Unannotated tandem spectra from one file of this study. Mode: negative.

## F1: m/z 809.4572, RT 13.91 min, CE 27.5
61.9883/100
78.9590/5
152.9957/3
255.2332/7

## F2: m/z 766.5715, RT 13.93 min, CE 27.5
61.9883/100
78.9590/8
152.9959/3
255.2329/17
256.2368/3
259.2430/3
281.2486/5
282.2519/5
283.2553/2
303.2327/15
304.2364/7
305.2393/3
330.2520/2

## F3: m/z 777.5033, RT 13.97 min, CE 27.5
61.9883/100
72.9929/5
78.9589/9
152.9960/5
175.1124/4
253.2167/3
255.2328/38
256.2364/4
269.2483/9
270.2511/6
279.2015/4
279.2328/83

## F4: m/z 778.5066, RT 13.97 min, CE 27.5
61.9883/100
72.9931/11
78.9590/15
152.9955/7
255.2331/37
256.2360/19
279.2328/59
280.2368/44
281.2483/8

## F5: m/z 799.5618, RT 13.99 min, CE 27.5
61.9883/100
78.9591/11
152.9957/5
255.2329/27
279.2328/38

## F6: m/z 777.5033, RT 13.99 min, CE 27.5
61.9883/94
72.9930/6
78.9590/10
140.0121/3
152.9959/4
175.1126/4
255.2330/42
269.2486/7
270.2520/6
279.2022/5
279.2330/100

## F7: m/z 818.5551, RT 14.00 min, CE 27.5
61.9883/100
78.9590/3
255.2328/7
279.2327/8

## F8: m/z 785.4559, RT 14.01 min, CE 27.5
61.9883/100
78.9591/4
152.9960/2
255.2336/5

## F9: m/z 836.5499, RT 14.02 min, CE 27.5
61.9883/100
78.9590/11
146.9662/13
152.9958/4
255.2328/5
283.2645/4

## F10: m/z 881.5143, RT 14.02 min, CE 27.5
61.9883/100
78.9589/3
98.3356/4
255.2331/6

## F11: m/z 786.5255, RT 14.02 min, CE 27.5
61.9883/100
75.0087/2
78.9590/5
152.9963/3
255.2325/11
279.2318/3

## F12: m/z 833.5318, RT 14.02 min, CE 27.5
61.9883/100
75.0086/8
78.9591/3
255.2331/4
279.2336/2

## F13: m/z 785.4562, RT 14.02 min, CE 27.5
61.9883/100
78.9590/3
255.2329/4

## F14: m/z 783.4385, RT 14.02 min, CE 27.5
61.9883/100
78.9590/9
152.9957/5
255.2329/12
256.2366/5
279.2325/8
280.2362/5
281.2483/4

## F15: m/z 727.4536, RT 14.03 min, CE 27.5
61.9883/100
78.9591/6
125.0972/14
152.9958/3
201.1137/7
255.2327/19
256.2367/3
279.2327/8
280.2363/4

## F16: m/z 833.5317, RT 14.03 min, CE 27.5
61.9883/100
75.0087/7
255.2329/2
279.2335/2

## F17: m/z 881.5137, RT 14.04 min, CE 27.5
61.9883/100
78.9589/4
255.2320/7

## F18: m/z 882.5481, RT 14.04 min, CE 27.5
61.9883/100
75.0086/2
78.9591/4
255.2330/3

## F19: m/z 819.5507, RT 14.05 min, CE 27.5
61.9883/100

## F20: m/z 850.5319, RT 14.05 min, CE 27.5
61.9883/100

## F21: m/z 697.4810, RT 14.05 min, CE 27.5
61.9883/100
78.9591/8
122.9853/3
152.9957/7
171.1022/2
255.2329/22
256.2367/3
279.2327/47
281.2483/8

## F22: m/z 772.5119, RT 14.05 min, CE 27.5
61.9883/97
78.9590/34
152.9959/14
255.2327/81
256.2368/8
269.2127/9
279.2329/100
280.2348/8
291.1966/7
293.2120/15
295.2285/10

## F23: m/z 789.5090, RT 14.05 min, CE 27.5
61.9883/100
78.9590/33
152.9958/34
255.2327/24
279.2331/33
281.2484/15
283.2647/22
284.2677/20

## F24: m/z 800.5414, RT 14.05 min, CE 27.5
61.9883/85
78.9590/43
122.9852/6
125.0009/31
152.9957/12
255.2327/85
256.2361/6
279.2328/100
280.2367/9
419.2561/11

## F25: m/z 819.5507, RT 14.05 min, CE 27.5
61.9883/100

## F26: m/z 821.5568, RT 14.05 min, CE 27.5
61.9883/100
63.9926/4
78.9590/2
255.2324/3

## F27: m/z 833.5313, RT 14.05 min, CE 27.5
61.9883/100
75.0087/8
78.9591/3
255.2336/2
279.2335/2

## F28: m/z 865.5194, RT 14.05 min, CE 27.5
61.9883/100
68.7811/3
78.9590/3
98.3344/2
255.2336/3

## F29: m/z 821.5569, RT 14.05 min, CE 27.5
61.9883/100
63.9925/4

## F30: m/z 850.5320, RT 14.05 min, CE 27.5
61.9883/100
